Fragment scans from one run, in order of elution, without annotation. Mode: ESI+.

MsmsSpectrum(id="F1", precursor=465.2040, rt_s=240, Mz=[112.1116,121.0307,149.0286,161.0511,163.0367,185.1003,188.0834,216.9299,223.1151,237.0890,253.1517,272.1134,277.1529,280.9767,287.0685,290.1320,294.1860,303.1406,305.0847,306.1546,307.2101,317.1623,338.1052,339.1268,353.1506,365.1198,386.2697,390.1449,391.1949,412.7531,440.1235,446.2589,447.2250,447.2691,449.2761,456.2419], RelativeIntensity=[35,46,32,38,35,31,51,36,61,56,38,35,35,61,38,43,38,31,51,63,41,35,35,35,52,40,33,33,32,35,37,36,65,43,100,32])

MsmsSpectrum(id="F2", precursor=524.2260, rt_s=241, Mz=[135.1156,138.0590,145.0466,145.0547,173.0972,183.0500,184.0811,209.0901,209.1256,225.0661,247.0603,262.0826,267.0747,287.0473,287.0605,288.0561,317.0882,320.0655,345.1427,347.2255,370.0492,392.1532,394.0471,418.8651,425.1415,427.2887,454.0748,471.0741,471.0869,472.0835,489.2110,495.0773,496.0960,501.0788,505.1531,513.1137], RelativeIntensity=[27,25,50,34,25,30,35,27,23,27,28,26,38,100,66,30,24,33,37,26,38,28,26,50,25,24,38,61,41,80,45,46,31,26,56,38])

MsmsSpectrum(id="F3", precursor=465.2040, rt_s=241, Mz=[84.0483,103.0753,104.1008,130.0518,142.1290,153.0564,155.0887,157.0940,173.0868,179.0585,190.1121,202.0798,236.0157,275.9754,276.1283,278.1118,298.0234,305.1207,317.0961,324.1368,336.2322,340.1455,349.0870,354.1581,363.1690,371.0158,384.1388,399.7283,403.1752,407.2698,413.2630,421.2076,430.2616,447.1840,447.2604,458.3531], RelativeIntensity=[30,21,19,38,35,22,24,24,20,39,19,33,20,20,30,19,20,19,23,24,23,21,39,21,23,20,20,24,23,26,20,20,26,34,100,25])

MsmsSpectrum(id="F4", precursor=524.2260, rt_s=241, Mz=[85.0343,86.1015,127.0749,149.0211,188.0518,208.0754,218.0359,227.0462,258.0824,278.0599,281.1520,287.0624,299.0714,308.0731,327.1038,337.1303,349.1600,370.0583,380.2510,393.0582,394.0400,395.1355,412.0645,412.0772,422.2635,422.3003,436.0753,442.1606,464.2685,471.0595,471.0827,471.0987,472.0837,500.6901,507.0931,513.0872], RelativeIntensity=[40,26,42,26,29,28,28,52,26,83,28,100,36,32,30,59,28,65,35,41,26,35,26,34,26,28,57,46,34,37,48,32,38,41,30,47])

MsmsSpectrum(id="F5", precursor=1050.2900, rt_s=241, Mz=[287.0538,443.8634,572.1757,600.1749,602.1531,647.1888,673.7231,743.1770,759.1588,760.1829,761.2123,763.1587,774.6623,802.1474,804.1872,866.7103,872.5416,887.2042,888.2164,923.2659,924.2501,977.5848,978.3771,999.8961,1032.1445,1033.3248,1048.2509,1050.2756], RelativeIntensity=[1,2,1,1,1,2,1,1,1,1,2,1,2,1,1,1,1,1,1,1,1,1,1,1,1,1,1,100])

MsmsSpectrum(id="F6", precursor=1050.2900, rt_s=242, Mz=[475.1353,538.1794,561.0350,567.3339,582.1599,599.1544,600.1169,600.1602,651.3990,717.0877,730.1864,731.6093,748.8074,790.0956,809.1575,822.4469,872.2902,881.3826,887.2385,939.0966,949.5385,952.0550,959.8489,978.9464,987.8138,988.3483,1005.2233,1041.9141], RelativeIntensity=[26,36,26,29,29,26,56,26,26,47,30,40,40,31,40,29,33,29,100,26,44,41,27,27,27,39,31,34])

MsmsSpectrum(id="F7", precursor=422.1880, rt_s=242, Mz=[84.0472,88.0796,95.0640,100.0779,107.0505,120.0779,153.0552,170.0820,179.1097,184.1338,217.0940,218.8811,263.1151,265.2036,268.1812,280.1831,288.9039,291.2122,292.1999,293.0705,293.1372,293.2046,295.0279,305.1000,324.1947,340.2207,340.9807,340.9903,351.1240,362.1897,362.2073,363.1923,391.7279,404.2047,405.1563,405.2001], RelativeIntensity=[14,10,10,20,10,11,9,9,16,12,20,8,12,10,17,12,17,17,11,8,41,8,8,9,11,9,29,10,20,100,50,20,14,16,10,12])

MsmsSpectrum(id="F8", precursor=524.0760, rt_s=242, Mz=[100.9897,130.1049,139.0776,167.0347,174.0608,206.0822,239.1314,252.0894,259.1522,262.1602,266.1119,277.1120,278.0604,279.0675,281.1250,299.0689,304.6823,308.1038,309.1905,346.1621,353.0704,354.0695,363.1001,410.2437,415.6778,441.0988,442.0449,444.0808,446.1615,461.2791,462.0851,476.1055,481.1732,504.1505,506.2779,507.2572], RelativeIntensity=[53,48,41,41,42,52,41,52,50,45,50,47,55,55,44,100,61,84,41,67,39,61,55,47,72,41,42,66,86,62,80,81,41,55,75,98])

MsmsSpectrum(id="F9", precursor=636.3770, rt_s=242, Mz=[125.0971,155.0807,177.1141,207.0697,213.0965,245.1311,274.0921,316.0878,333.0717,343.1198,355.2171,360.1298,362.1878,373.0541,378.2385,392.2449,394.2392,394.2621,397.1372,409.6624,419.1973,440.3108,450.0754,457.1143,461.1957,471.1308,474.2697,507.3211,537.2603,552.2496,576.2656,606.3888,618.2148,620.1820,620.2861,636.3777], RelativeIntensity=[7,7,7,8,9,7,8,6,6,8,8,8,25,7,11,19,11,24,7,7,12,8,9,7,10,8,19,8,11,7,7,14,9,9,6,100])

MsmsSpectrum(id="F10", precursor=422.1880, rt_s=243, Mz=[91.0540,100.0786,115.0590,117.0701,130.0884,138.0553,150.0594,173.0989,215.1369,222.1144,223.0711,223.1436,227.1794,235.1035,235.1820,243.0497,266.9933,276.1357,293.1420,293.1997,294.1442,294.9652,318.1170,322.1778,336.2378,340.9726,340.9841,341.9850,358.0766,362.1976,362.2404,363.1953,377.2331,405.0408,405.1973,413.1731], RelativeIntensity=[13,13,8,11,8,8,8,7,44,15,12,8,9,7,9,10,8,10,14,23,11,10,8,9,8,58,31,31,8,100,14,34,21,8,22,13])

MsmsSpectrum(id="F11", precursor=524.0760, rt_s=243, Mz=[83.0494,99.0849,114.1006,116.0721,127.0572,134.0596,140.0675,157.0976,165.0763,200.0593,208.0760,220.0636,229.0947,253.0495,297.1372,301.1717,310.0865,333.1164,353.1046,353.6634,384.1456,394.2199,395.2401,399.1661,402.3368,411.1529,420.2113,431.8190,438.0286,463.3572,480.2659,483.1285,486.2553,505.2033,506.1575,506.1914], RelativeIntensity=[38,32,58,50,38,29,72,34,42,38,46,32,32,49,29,83,33,41,41,41,38,38,36,32,41,51,100,43,41,45,82,37,34,39,51,68])

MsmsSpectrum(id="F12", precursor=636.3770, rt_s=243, Mz=[128.0761,151.0494,156.0775,166.0953,184.0759,241.0836,287.0514,312.1447,313.0699,316.0508,322.1370,329.0246,381.9948,393.2645,394.2399,405.1491,428.1078,438.1903,443.0957,474.1460,479.2850,482.1693,493.0705,493.2098,493.7409,507.2130,513.1802,519.1429,519.2078,524.1694,537.1170,575.1729,575.3295,576.3974,590.2421,600.3392], RelativeIntensity=[42,42,55,69,58,47,40,39,45,40,48,37,40,42,63,47,48,44,45,40,42,40,44,42,53,40,42,45,39,48,48,48,65,47,100,52])

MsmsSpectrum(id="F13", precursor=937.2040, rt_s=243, Mz=[325.0043,384.3449,487.0530,487.0728,529.0667,530.0646,553.4012,571.0679,571.0880,606.1671,631.1004,631.1216,632.1199,649.0983,691.1211,692.1185,692.1402,726.6192,733.1335,733.1600,746.3578,775.1133,775.1425,776.1731,793.1566,794.1674,794.2094,795.1644,835.1603,836.1580,877.1705,878.1815,878.8492,910.4320,919.9025,937.2009], RelativeIntensity=[1,1,2,2,5,1,1,1,2,1,3,3,1,1,3,2,1,1,3,2,1,1,5,3,19,3,1,1,10,2,1,3,1,1,1,100])

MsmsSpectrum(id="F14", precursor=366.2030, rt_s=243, Mz=[82.0292,96.0436,111.0500,112.1100,114.0896,123.0876,129.0554,173.1376,174.0617,177.1248,180.1060,182.1181,185.0765,195.0410,197.0802,204.0997,208.1341,219.1375,222.0356,226.0822,233.1027,237.1383,237.9672,240.1449,253.0675,257.2045,265.1422,265.1953,279.1564,293.1492,331.1446,336.2281,337.2291,348.2325,349.1801,360.3636], RelativeIntensity=[4,3,4,3,2,3,2,5,2,2,3,2,2,2,2,3,2,2,2,3,2,5,6,3,2,10,3,2,4,4,2,100,15,2,4,3])

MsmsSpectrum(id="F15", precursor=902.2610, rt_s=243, Mz=[103.0375,145.0547,146.0502,273.0834,287.0567,288.0607,289.0557,289.0689,289.0874,290.0539,290.0731,290.0875,290.0991,291.0650,307.1027,309.1083,309.1255,319.0922,413.2538,421.1343,422.2354,521.0345,527.2886,543.1696,580.1931,593.1550,594.1766,595.1532,596.1588,597.2029,638.1719,672.2852,725.1421,774.2755,867.3558,888.0634], RelativeIntensity=[4,3,6,8,100,76,47,14,11,4,5,5,3,5,4,7,7,8,4,3,4,3,5,4,7,6,4,8,10,6,3,3,5,4,4,12])

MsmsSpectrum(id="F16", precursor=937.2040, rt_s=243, Mz=[236.0710,325.0075,487.0638,488.0751,509.2755,511.0642,529.0560,529.0810,530.0763,571.0660,595.1589,622.9424,631.0890,631.1061,632.0935,649.1055,686.1218,691.1102,691.1395,733.1331,734.1528,750.2512,775.1158,775.1512,793.1508,794.1539,794.1784,835.1591,835.1796,836.1536,837.1748,842.3658,877.1859,878.1723,879.1895,937.2023], RelativeIntensity=[1,1,2,1,1,2,2,4,1,2,1,1,2,3,2,1,1,2,1,6,1,1,1,4,10,2,2,4,2,2,1,1,3,1,1,100])

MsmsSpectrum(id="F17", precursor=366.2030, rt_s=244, Mz=[100.1160,110.9785,126.0320,141.0241,143.0548,149.0644,150.0263,173.1362,177.0656,191.1385,194.0718,204.0922,206.1239,208.1339,213.1127,224.0595,229.0277,235.2278,249.0906,263.1807,276.0176,280.2074,285.1318,285.1884,287.0545,303.0583,307.1042,308.3692,321.1818,322.1248,324.2685,336.2307,337.2331,349.1873,349.2157,366.1977], RelativeIntensity=[6,5,4,3,4,4,6,6,3,4,11,4,4,4,8,4,3,7,4,7,3,4,3,6,3,5,4,5,6,4,6,100,13,4,6,4])

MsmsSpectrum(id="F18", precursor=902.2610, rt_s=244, Mz=[128.0436,145.0498,165.0611,207.0694,238.2457,245.1123,250.1357,272.0879,287.0542,287.0659,288.0580,288.0818,289.0645,290.0632,304.6888,330.0795,393.2488,419.0899,463.2075,488.1080,541.1766,558.0998,560.1529,577.1439,594.2382,595.1578,596.1692,614.1014,619.4260,792.3322,817.1639,852.7961,859.3366,876.0879,891.0441,902.2720], RelativeIntensity=[6,13,5,5,5,11,8,10,100,39,57,12,63,39,6,6,5,5,6,8,5,6,7,11,6,22,12,5,8,5,11,5,5,8,7,9])

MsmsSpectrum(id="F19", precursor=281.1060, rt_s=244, Mz=[82.9894,95.0452,95.0927,95.9633,97.0400,100.1112,106.0780,107.0645,111.0541,114.0982,126.9449,134.1006,137.0435,137.1018,145.1084,150.0918,151.1097,152.9079,156.0861,164.0636,165.0479,170.1012,172.0329,172.0839,176.1589,182.0640,182.1011,197.0479,198.0641,200.0747,205.1148,222.1567,223.0870,223.0964,224.0905,263.1270], RelativeIntensity=[11,9,10,11,14,12,8,21,8,10,8,8,10,19,10,9,8,14,10,11,7,8,9,7,11,12,8,8,17,100,14,9,33,37,18,61])

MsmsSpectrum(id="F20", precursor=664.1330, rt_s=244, Mz=[104.1100,109.0261,129.0622,159.0852,177.0550,184.0788,199.0768,200.1170,241.0716,283.0957,337.1315,347.0754,353.1699,359.0250,360.0236,384.0494,386.0757,395.0688,402.0779,414.0529,416.0757,416.0927,417.0793,426.1654,487.1069,503.0761,508.3539,517.0904,517.1195,518.0948,518.1177,535.0857,535.1094,576.3073,589.1213,646.1597], RelativeIntensity=[4,4,5,5,4,6,7,13,4,4,5,22,6,7,9,5,5,5,9,6,22,18,4,4,6,5,9,100,18,22,11,6,6,5,22,7])

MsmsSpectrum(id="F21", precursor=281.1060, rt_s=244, Mz=[89.0620,97.0696,108.0925,109.0502,109.0724,111.0429,112.1124,119.0865,121.0499,122.0337,123.0802,124.0562,124.1110,131.0532,141.0339,149.0422,151.0862,154.1334,155.0772,165.0124,165.0545,168.0845,182.0604,190.0245,194.0476,200.0718,200.0927,204.1727,222.0971,223.0974,223.1392,224.0923,226.0893,263.1252,263.1405,264.2349], RelativeIntensity=[7,3,3,5,5,5,4,9,4,4,4,4,4,6,10,6,4,8,4,3,3,4,8,5,4,100,5,4,6,29,8,5,4,22,6,10])

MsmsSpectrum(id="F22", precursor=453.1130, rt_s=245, Mz=[90.0598,122.0610,128.0427,130.0527,143.0825,149.1023,163.0836,163.0955,178.0410,184.0900,189.0454,214.1309,246.0468,246.0738,263.1118,270.1296,291.0622,292.1515,293.1694,312.1149,324.9956,325.0108,325.1708,332.0731,333.1433,339.1136,340.1644,341.1561,348.1420,351.1277,391.2026,401.2975,407.0454,423.2411,435.2101,436.2368], RelativeIntensity=[87,37,45,39,33,42,73,34,61,66,39,34,46,37,42,57,39,46,60,60,67,76,36,60,39,34,70,81,36,100,36,37,49,82,37,40])

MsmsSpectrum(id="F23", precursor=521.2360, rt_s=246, Mz=[107.0848,114.0928,124.0441,150.0888,207.0636,223.1049,246.0283,252.0830,254.0502,259.1444,261.1078,265.1293,266.0929,267.0602,267.0780,271.1640,273.1150,289.1265,295.1612,298.0310,305.0718,320.0233,390.1747,396.1624,405.0902,422.2513,434.1607,451.4483,452.9669,460.1157,462.1465,467.2814,471.7416,478.2904,492.3106,503.2268], RelativeIntensity=[35,30,100,38,30,34,32,75,39,43,39,39,29,39,32,32,34,53,52,35,61,30,30,37,37,49,32,32,32,30,39,32,32,49,33,33])

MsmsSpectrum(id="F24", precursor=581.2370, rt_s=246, Mz=[115.0413,130.0526,165.0611,181.0943,184.0735,187.0740,211.0193,214.1204,222.1164,249.1651,253.1191,257.0876,293.1557,306.0714,330.1323,347.1183,359.1903,363.1217,380.2047,386.1388,391.0127,393.1954,427.1486,431.2642,437.0585,437.1066,446.1320,502.7602,507.1553,509.0474,522.2244,538.3334,546.1841,547.0565,563.2273,563.3533], RelativeIntensity=[49,37,21,25,33,21,21,21,25,22,35,25,35,28,28,35,29,32,45,30,25,61,34,25,45,24,26,25,100,23,60,41,23,23,35,28])

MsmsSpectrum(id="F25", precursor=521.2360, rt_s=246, Mz=[100.0385,111.0958,145.1016,153.0694,157.0646,158.0858,178.0470,217.0292,219.1038,222.1599,228.1528,233.0502,273.0948,279.1687,338.1315,338.1883,349.1642,361.1024,366.2188,367.0834,369.0982,372.1480,377.1197,404.0236,406.0591,408.1179,419.2553,420.1133,437.1103,447.2862,469.6833,476.2946,481.2301,492.3141,500.7780,514.9779], RelativeIntensity=[29,34,31,28,37,63,47,29,49,42,29,70,42,30,29,29,46,29,30,34,53,100,34,30,36,35,29,35,29,46,33,40,31,33,31,40])

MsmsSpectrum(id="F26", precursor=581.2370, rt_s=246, Mz=[104.1054,171.1113,184.0740,270.1253,273.0733,287.1180,295.1099,304.0732,308.1478,336.1840,340.1764,344.2014,346.1059,349.1386,350.1781,355.1909,372.0868,382.1010,405.2461,416.1173,418.1652,430.2244,450.1851,460.1479,469.2162,489.2180,500.1277,533.2495,537.2333,543.2906,552.6607,553.1339,564.2334,564.4122,572.3224,577.1562], RelativeIntensity=[50,33,51,46,30,59,38,32,36,58,35,35,33,32,36,37,65,54,30,100,31,28,28,36,30,31,31,62,33,31,37,36,30,31,42,30])

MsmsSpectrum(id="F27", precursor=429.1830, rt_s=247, Mz=[87.0460,99.0543,114.0920,124.0843,129.1113,138.0966,141.0675,160.0488,189.1022,191.0350,202.0576,203.0533,215.1394,230.1265,231.0880,263.2407,268.1396,271.0336,272.2109,284.2346,287.1299,291.1012,323.0599,323.9616,337.0136,341.1942,345.1696,346.0597,359.0977,367.2347,371.1967,385.1471,411.2018,411.2359,412.1922,412.2698], RelativeIntensity=[7,16,7,8,28,9,9,6,13,10,6,13,7,7,9,23,10,6,8,7,6,7,8,8,6,7,10,6,7,6,6,10,100,8,12,10])

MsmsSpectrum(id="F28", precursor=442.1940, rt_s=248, Mz=[86.0974,104.1049,104.1116,112.1217,114.0917,127.0932,139.0761,140.0684,143.0998,184.0696,184.0782,188.1117,225.1446,231.1902,267.1763,281.1032,286.1273,286.1825,292.1315,322.1570,331.1234,340.1544,347.0587,353.1423,361.1597,369.2323,369.2899,382.1378,398.1967,401.0665,401.7019,407.2076,407.2597,424.2173,425.1353,442.1996], RelativeIntensity=[9,57,19,19,7,14,9,8,8,74,100,7,9,7,8,9,20,8,7,7,8,11,7,7,13,11,12,8,8,9,9,10,17,14,8,17])

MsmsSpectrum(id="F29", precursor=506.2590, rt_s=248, Mz=[118.0551,120.0813,128.0758,137.0987,141.0751,180.0700,183.0401,184.0694,187.0901,217.1572,220.1209,255.1754,272.7869,275.2207,284.0523,326.1788,348.1564,350.1112,377.2075,378.1569,380.2061,395.2959,403.1101,417.2313,438.1718,439.1231,442.1667,445.2074,449.1599,461.1530,461.1848,461.3101,475.3670,489.1914,490.1053,490.2933], RelativeIntensity=[27,47,29,29,36,60,31,44,44,53,26,32,34,44,31,57,31,33,27,26,29,59,27,47,28,44,29,52,71,33,32,55,100,39,32,38])

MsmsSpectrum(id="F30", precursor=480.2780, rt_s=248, Mz=[126.1313,131.0839,138.1279,138.9763,146.0558,151.0378,172.0168,184.0771,192.0103,199.0408,211.0882,225.0010,239.1257,241.0756,254.1317,255.0216,268.1761,269.2001,273.1367,281.1105,287.1026,321.1703,338.1861,342.2535,352.0869,355.1046,360.1022,367.2976,384.1638,416.2230,418.0493,422.1749,438.2425,459.2139,463.1978,464.2136], RelativeIntensity=[21,29,26,39,32,21,28,25,25,22,21,26,23,21,22,26,32,23,54,23,38,28,23,36,23,29,22,25,22,22,23,22,53,23,100,32])

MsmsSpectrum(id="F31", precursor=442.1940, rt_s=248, Mz=[84.0462,86.1009,92.0447,100.1095,104.1056,109.0657,121.0333,157.0937,160.1242,165.0734,183.1501,184.0742,192.0305,207.1224,214.1534,243.1830,258.1692,265.9471,275.0616,311.1544,320.9827,324.1520,325.0307,327.1814,338.1123,341.1572,343.0510,354.1813,378.1467,396.1922,403.1236,411.2875,416.1986,425.1341,425.1867,425.2125], RelativeIntensity=[6,5,6,6,18,5,7,7,5,6,8,100,5,6,7,20,7,6,18,6,15,6,6,7,6,6,5,6,5,6,5,6,5,6,13,8])

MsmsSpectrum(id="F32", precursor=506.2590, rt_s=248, Mz=[121.0860,133.0860,137.1001,153.0672,160.0679,166.0324,177.0499,184.0785,184.0900,193.0525,229.1335,233.0861,239.0656,266.9549,277.1051,281.1127,282.0714,294.1649,316.0415,377.2084,378.2408,379.1168,381.1109,394.1665,397.7256,406.2315,407.1613,419.1051,444.7329,458.1684,468.1744,488.2562,489.2021,489.2852,497.1874,498.2331], RelativeIntensity=[59,34,47,36,48,34,30,64,44,31,62,41,45,30,30,33,60,30,29,48,71,41,37,34,32,30,34,66,30,30,100,37,95,49,30,56])

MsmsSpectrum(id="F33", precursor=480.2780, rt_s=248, Mz=[130.0422,168.0700,174.0782,177.0573,192.0643,251.1172,251.1295,254.0877,288.0960,289.1052,295.0710,301.1391,313.0857,321.0932,337.0531,346.0932,349.1359,354.1836,354.9855,355.1014,374.1717,376.0636,382.1365,388.2118,390.1492,392.9883,399.1435,406.2712,408.1231,419.2281,420.1459,421.1218,434.1896,437.1919,462.1240,478.1452], RelativeIntensity=[47,51,42,83,100,44,42,41,41,47,51,42,47,42,66,52,49,69,42,64,56,61,44,46,46,52,51,44,51,56,42,47,54,49,44,47])

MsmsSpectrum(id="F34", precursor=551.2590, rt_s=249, Mz=[156.0811,187.0457,218.1038,266.1893,282.1294,311.2174,337.1105,340.2722,391.2079,391.2305,392.2358,395.1976,401.1533,404.2197,408.2067,419.1696,419.2236,436.2537,437.2289,437.2480,438.7447,441.1406,458.2268,462.2741,463.2615,470.1964,484.7083,510.1241,515.2994,533.3026,534.2227,534.2501,534.2657,535.2447,535.2684,541.2186], RelativeIntensity=[10,17,10,14,8,8,10,12,14,46,9,20,10,9,14,12,35,12,11,36,12,9,9,33,10,8,9,8,10,11,29,100,37,9,20,9])

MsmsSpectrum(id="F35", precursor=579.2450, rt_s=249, Mz=[104.1068,127.0431,129.0593,130.0585,151.0376,152.0421,177.0587,201.1205,207.1368,219.0943,249.1697,254.9680,269.0810,271.0973,273.0648,294.9687,308.1582,310.1833,315.0945,319.0856,329.0630,344.0807,344.9435,392.1998,400.8041,403.1349,423.1545,437.0550,443.2150,445.1622,461.0816,489.6812,498.6509,507.3507,537.2539,563.2145], RelativeIntensity=[21,16,31,16,40,16,19,18,16,20,16,19,21,100,37,16,38,19,36,16,17,18,19,16,17,19,19,26,32,18,18,21,19,39,17,25])

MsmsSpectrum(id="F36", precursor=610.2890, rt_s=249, Mz=[115.0833,142.9378,157.1258,184.0788,227.1695,228.1672,245.1474,268.2157,284.1306,287.0515,292.1681,299.0699,301.1088,302.1074,302.1229,313.0206,322.9577,325.0644,363.1787,390.1245,421.0658,422.0756,432.1596,440.1044,473.2647,505.9852,506.2257,510.0349,534.1174,546.2048,566.2074,580.2914,589.7026,592.2207,593.2311,593.2610], RelativeIntensity=[60,66,53,60,55,62,83,51,74,68,100,49,66,91,91,68,66,57,49,60,53,53,57,79,51,66,53,60,51,57,51,57,60,94,55,81])

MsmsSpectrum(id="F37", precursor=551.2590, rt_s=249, Mz=[129.0652,135.1142,197.0957,212.0935,225.0201,229.1347,256.1862,260.0248,278.0943,302.1107,312.0645,316.1537,331.0318,334.1374,378.1878,391.2323,391.2517,408.0206,419.2316,427.1827,437.2486,446.2870,462.2626,462.2826,463.2758,464.7162,492.9916,493.1989,493.2497,534.2263,534.2562,534.2825,534.3050,535.2357,535.2590,551.2570], RelativeIntensity=[6,9,8,10,7,7,14,12,7,7,8,7,6,6,8,34,10,7,26,8,8,7,27,20,10,7,12,10,8,11,100,23,6,6,12,64])

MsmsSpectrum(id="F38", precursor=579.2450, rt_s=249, Mz=[112.0793,113.0372,138.0532,140.0732,156.0764,189.0617,216.0222,221.0531,236.1247,271.0901,271.1070,272.1003,273.0710,274.1884,277.1057,282.1551,283.1382,290.1440,319.1496,331.0811,341.1709,351.0839,354.1388,418.2967,442.2311,467.3168,487.1086,491.0508,498.7878,518.2260,535.3556,548.1534,562.0677,570.3752,576.4235,579.2472], RelativeIntensity=[13,12,9,14,21,10,9,10,16,59,65,24,9,11,10,13,16,9,13,13,13,9,9,10,13,10,13,9,9,10,9,14,9,11,10,100])

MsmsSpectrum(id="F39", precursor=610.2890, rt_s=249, Mz=[170.0503,176.1068,179.1280,204.1073,205.0595,205.0748,205.1397,255.1017,255.1565,274.1025,279.1752,303.1329,319.0676,322.2227,362.1530,367.1572,397.1287,409.1229,409.1749,435.1539,466.2169,473.1877,478.2581,493.3514,516.6696,530.3324,532.5699,539.0572,550.2184,550.4501,589.2458,591.1246,592.3094,593.0844,593.1760,602.0999], RelativeIntensity=[27,32,42,27,25,19,21,19,29,22,26,20,20,100,19,19,20,23,42,24,22,20,23,35,20,26,26,31,27,25,23,32,20,20,34,22])

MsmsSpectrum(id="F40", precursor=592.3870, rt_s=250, Mz=[87.0456,116.9862,121.0912,127.0368,140.0652,145.0535,161.0474,184.0762,187.1366,202.0758,203.0356,205.1207,217.1636,229.1493,270.0724,282.1364,287.0590,287.0760,333.1091,346.1302,352.1075,366.1551,369.1245,409.1825,431.0941,447.2169,450.8691,457.7352,458.1678,488.9468,539.2674,543.9267,563.3289,566.2707,575.2041,576.3362], RelativeIntensity=[20,24,42,23,19,20,24,20,24,33,20,23,24,22,27,20,100,28,25,25,21,20,23,31,21,20,21,38,20,27,48,38,23,21,40,30])

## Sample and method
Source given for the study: cover crops
Preparation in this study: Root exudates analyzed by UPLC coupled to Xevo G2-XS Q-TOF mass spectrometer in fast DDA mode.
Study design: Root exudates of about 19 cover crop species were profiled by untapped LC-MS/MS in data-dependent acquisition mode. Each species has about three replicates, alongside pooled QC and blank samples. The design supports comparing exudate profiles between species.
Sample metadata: material: root exudate
Study: CoverCrop RootExudates LCMS/MS DDA
Keywords: cover crops
Repository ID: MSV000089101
